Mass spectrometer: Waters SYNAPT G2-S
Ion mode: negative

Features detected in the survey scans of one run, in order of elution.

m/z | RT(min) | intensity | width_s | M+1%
149.060 | 5.30 | 1.0e3 | 16 | -
413.211 | 5.35 | 1.7e3 | 23 | -
341.152 | 5.35 | 1.4e3 | 25 | -
475.189 | 5.35 | 1.3e3 | 28 | -
226.015 | 5.35 | 1.1e3 | 23 | -
497.230 | 5.35 | 1.0e3 | 28 | -
195.911 | 5.35 | 7.9e2 | 88 | -
430.211 | 5.35 | 7.2e2 | 25 | -
295.113 | 5.35 | 5.7e2 | 44 | -
304.910 | 5.35 | 3.8e2 | 33 | -
387.231 | 5.35 | 3.3e2 | 33 | -
371.894 | 5.35 | 3.3e2 | 25 | -
254.923 | 5.35 | 2.8e2 | 31 | -
429.129 | 5.43 | 6.6e2 | 73 | -
397.852 | 5.43 | 3.3e2 | 51 | -
231.158 | 5.43 | 2.8e2 | 16 | -
329.866 | 5.43 | 2.3e2 | 28 | -
158.977 | 5.43 | 1.6e2 | 41 | -
316.942 | 5.49 | 8.6e2 | 84 | -
242.941 | 5.49 | 7.4e2 | 64 | -
261.072 | 5.49 | 4.5e2 | 28 | -
310.925 | 5.49 | 4.2e2 | 56 | -
452.912 | 5.49 | 3.3e2 | 48 | -
378.909 | 5.49 | 3.0e2 | 25 | -
145.930 | 5.57 | 1.9e3 | 93 | -
239.900 | 5.57 | 1.9e3 | 44 | -
393.205 | 5.57 | 1.6e3 | 16 | -
248.957 | 5.57 | 1.3e3 | 81 | -
235.923 | 5.57 | 1.2e3 | 65 | -
274.170 | 5.57 | 8.8e2 | 28 | -
180.971 | 5.57 | 8.3e2 | 56 | -
273.039 | 5.57 | 7.2e2 | 12 | -
265.140 | 5.57 | 7.1e2 | 16 | -
289.881 | 5.57 | 4.4e2 | 141 | -
243.877 | 5.57 | 4.0e2 | 68 | -
207.928 | 5.57 | 3.9e2 | 68 | -
357.150 | 5.57 | 3.8e2 | 23 | -
375.159 | 5.63 | 1.6e3 | 28 | -
181.086 | 5.63 | 1.4e3 | 25 | -
477.163 | 5.63 | 1.4e3 | 25 | -
283.046 | 5.63 | 1.1e3 | 25 | -
137.096 | 5.63 | 9.3e2 | 32 | -
344.013 | 5.63 | 8.8e2 | 20 | -
357.046 | 5.63 | 7.5e2 | 32 | -
207.064 | 5.63 | 6.0e2 | 28 | -
194.903 | 5.63 | 2.9e2 | 63 | -
333.131 | 5.63 | 2.1e2 | 36 | -
451.113 | 5.70 | 1.2e3 | 32 | -
101.940 | 5.70 | 8.2e2 | 105 | -
134.060 | 5.70 | 6.0e2 | 20 | -
207.099 | 5.70 | 5.7e2 | 28 | -
471.174 | 5.76 | 1.8e3 | 25 | -
423.119 | 5.76 | 1.2e3 | 25 | -
493.157 | 5.76 | 1.1e3 | 16 | -
228.006 | 5.76 | 3.4e2 | 48 | -
525.219 | 5.76 | 2.9e2 | 28 | -
272.147 | 5.82 | 9.3e2 | 32 | -
457.160 | 5.90 | 1.8e3 | 28 | -
407.220 | 5.90 | 1.3e3 | 17 | -
493.216 | 5.90 | 1.2e3 | 25 | -
385.104 | 5.90 | 1.2e3 | 28 | -
515.198 | 5.90 | 4.1e2 | 20 | -
275.085 | 5.90 | 3.5e2 | 32 | -
315.120 | 5.96 | 1.5e3 | 24 | -
471.185 | 5.96 | 1.0e3 | 40 | -
235.040 | 5.96 | 7.9e2 | 40 | -
391.151 | 5.96 | 7.8e2 | 24 | -
436.216 | 5.96 | 6.2e2 | 20 | -
399.195 | 5.96 | 4.8e2 | 29 | -
259.151 | 6.04 | 1.6e3 | 33 | -
349.145 | 6.04 | 1.0e3 | 25 | -
531.268 | 6.04 | 7.8e2 | 20 | -
317.190 | 6.04 | 4.8e2 | 49 | -
315.138 | 6.10 | 1.5e3 | 20 | -
425.135 | 6.10 | 1.4e3 | 20 | -
481.190 | 6.10 | 1.0e3 | 25 | -
361.179 | 6.10 | 9.9e2 | 24 | -
199.132 | 6.18 | 1.6e3 | 33 | -
348.141 | 6.18 | 9.9e2 | 25 | -
336.142 | 6.18 | 9.8e2 | 32 | -
336.177 | 6.18 | 7.2e2 | 29 | -
465.165 | 6.24 | 1.6e3 | 49 | -
511.205 | 6.24 | 1.1e3 | 24 | -
478.226 | 6.24 | 8.7e2 | 32 | -
373.179 | 6.24 | 7.6e2 | 61 | -
477.127 | 6.24 | 6.3e2 | 29 | -
327.175 | 6.24 | 5.4e2 | 45 | -
463.208 | 6.24 | 4.9e2 | 28 | -
498.192 | 6.24 | 4.2e2 | 29 | -
545.247 | 6.24 | 4.1e2 | 49 | -
385.216 | 6.24 | 3.8e2 | 20 | -
233.076 | 6.30 | 1.9e3 | 15 | -
344.147 | 6.30 | 1.8e3 | 17 | -
359.163 | 6.30 | 1.6e3 | 33 | -
245.076 | 6.30 | 1.3e3 | 25 | -
293.145 | 6.30 | 1.2e3 | 29 | -
309.127 | 6.30 | 1.1e3 | 44 | -
287.181 | 6.30 | 8.7e2 | 45 | -
395.125 | 6.38 | 1.7e3 | 29 | -
471.212 | 6.38 | 1.5e3 | 41 | -
241.141 | 6.38 | 1.3e3 | 20 | -
359.201 | 6.38 | 7.8e2 | 42 | -
579.227 | 6.44 | 1.5e3 | 29 | -
401.173 | 6.44 | 1.4e3 | 41 | -
339.102 | 6.44 | 1.4e3 | 13 | -
297.165 | 6.44 | 1.4e3 | 54 | -
276.123 | 6.44 | 1.4e3 | 17 | -
525.222 | 6.44 | 1.3e3 | 25 | -
371.163 | 6.44 | 1.3e3 | 22 | -
299.145 | 6.44 | 1.3e3 | 22 | -
421.235 | 6.44 | 9.8e2 | 29 | -
435.156 | 6.44 | 7.1e2 | 29 | -
281.171 | 6.44 | 5.7e2 | 90 | -
501.223 | 6.52 | 1.9e3 | 29 | -
485.192 | 6.52 | 1.7e3 | 20 | -
469.160 | 6.52 | 1.6e3 | 17 | -
295.150 | 6.52 | 1.4e3 | 49 | -
103.003 | 6.52 | 1.3e3 | 29 | -
515.272 | 6.52 | 1.3e3 | 42 | -
301.197 | 6.52 | 9.7e2 | 41 | -
489.222 | 6.52 | 6.6e2 | 57 | -
449.228 | 6.52 | 3.7e2 | 61 | -
311.145 | 6.57 | 1.7e3 | 20 | -
327.212 | 6.57 | 1.2e3 | 29 | -
131.034 | 6.57 | 1.1e3 | 34 | -
531.270 | 6.57 | 1.1e3 | 37 | -
523.206 | 6.57 | 1.1e3 | 41 | -
157.013 | 6.57 | 1.0e3 | 29 | -
133.013 | 6.57 | 9.5e2 | 20 | -
343.207 | 6.57 | 9.5e2 | 57 | -
348.178 | 6.57 | 8.6e2 | 29 | -
239.163 | 6.57 | 6.4e2 | 29 | -
533.282 | 6.66 | 1.7e3 | 24 | -
313.159 | 6.66 | 1.6e3 | 41 | -
299.181 | 6.66 | 1.5e3 | 77 | -
461.175 | 6.66 | 1.1e3 | 37 | -
361.179 | 6.66 | 9.6e2 | 41 | -
283.150 | 6.66 | 9.4e2 | 69 | -
329.190 | 6.66 | 8.5e2 | 37 | -
323.142 | 6.66 | 7.2e2 | 52 | -
279.155 | 6.66 | 7.1e2 | 66 | -
365.190 | 6.66 | 6.4e2 | 24 | -
232.055 | 6.71 | 1.9e3 | 29 | -
315.175 | 6.71 | 1.2e3 | 62 | -
309.165 | 6.71 | 9.5e2 | 49 | -
296.182 | 6.71 | 9.0e2 | 29 | -
325.160 | 6.71 | 8.4e2 | 29 | -
301.160 | 6.71 | 6.9e2 | 20 | -
307.149 | 6.71 | 6.8e2 | 70 | -
427.223 | 6.71 | 6.7e2 | 42 | -
501.259 | 6.71 | 4.3e2 | 72 | -
264.127 | 6.77 | 1.8e3 | 29 | -
209.115 | 6.77 | 1.3e3 | 45 | -
315.119 | 6.77 | 9.5e2 | 29 | -
265.103 | 6.77 | 4.9e2 | 20 | -
321.164 | 6.85 | 1.8e3 | 20 | -
419.184 | 6.85 | 1.7e3 | 29 | -
257.172 | 6.85 | 1.2e3 | 25 | -
519.303 | 6.85 | 1.2e3 | 20 | -
311.181 | 6.85 | 7.2e2 | 60 | -
403.225 | 6.85 | 6.9e2 | 37 | -
453.239 | 6.85 | 6.5e2 | 42 | -
429.240 | 6.85 | 5.5e2 | 45 | -
553.252 | 6.85 | 5.5e2 | 25 | -
497.190 | 6.91 | 1.8e3 | 57 | -
213.147 | 6.91 | 1.7e3 | 29 | -
339.175 | 6.91 | 1.5e3 | 20 | -
351.174 | 6.91 | 1.3e3 | 20 | -
351.209 | 6.91 | 9.0e2 | 20 | -
325.196 | 6.91 | 7.4e2 | 69 | -
441.239 | 6.91 | 6.4e2 | 33 | -
281.616 | 6.91 | 5.5e2 | 29 | -
473.264 | 6.91 | 4.6e2 | 45 | -
531.206 | 6.99 | 1.1e3 | 29 | -
402.188 | 6.99 | 9.8e2 | 25 | -
239.074 | 6.99 | 8.7e2 | 20 | -
401.210 | 6.99 | 8.5e2 | 37 | -
371.236 | 6.99 | 7.5e2 | 54 | -
323.180 | 6.99 | 6.5e2 | 32 | -
241.178 | 6.99 | 6.2e2 | 24 | -
485.264 | 6.99 | 4.8e2 | 32 | -
561.255 | 7.05 | 1.2e3 | 12 | -
499.243 | 7.05 | 8.3e2 | 44 | -
341.191 | 7.05 | 7.2e2 | 70 | -
417.241 | 7.05 | 4.6e2 | 37 | -
543.268 | 7.13 | 5.0e2 | 33 | -
277.139 | 7.19 | 1.8e3 | 32 | -
207.137 | 7.19 | 1.3e3 | 24 | -
433.235 | 7.19 | 9.5e2 | 28 | -
517.290 | 7.19 | 7.4e2 | 20 | -
431.256 | 7.19 | 4.9e2 | 25 | -
351.212 | 7.19 | 4.8e2 | 35 | -
419.256 | 7.25 | 1.6e3 | 15 | -
225.059 | 7.25 | 1.5e3 | 37 | -
355.242 | 7.25 | 1.4e3 | 20 | -
485.226 | 7.25 | 1.3e3 | 77 | 26
347.166 | 7.25 | 1.2e3 | 28 | -
369.221 | 7.25 | 1.1e3 | 82 | -
351.158 | 7.25 | 9.9e2 | 25 | -
195.137 | 7.25 | 8.9e2 | 32 | -
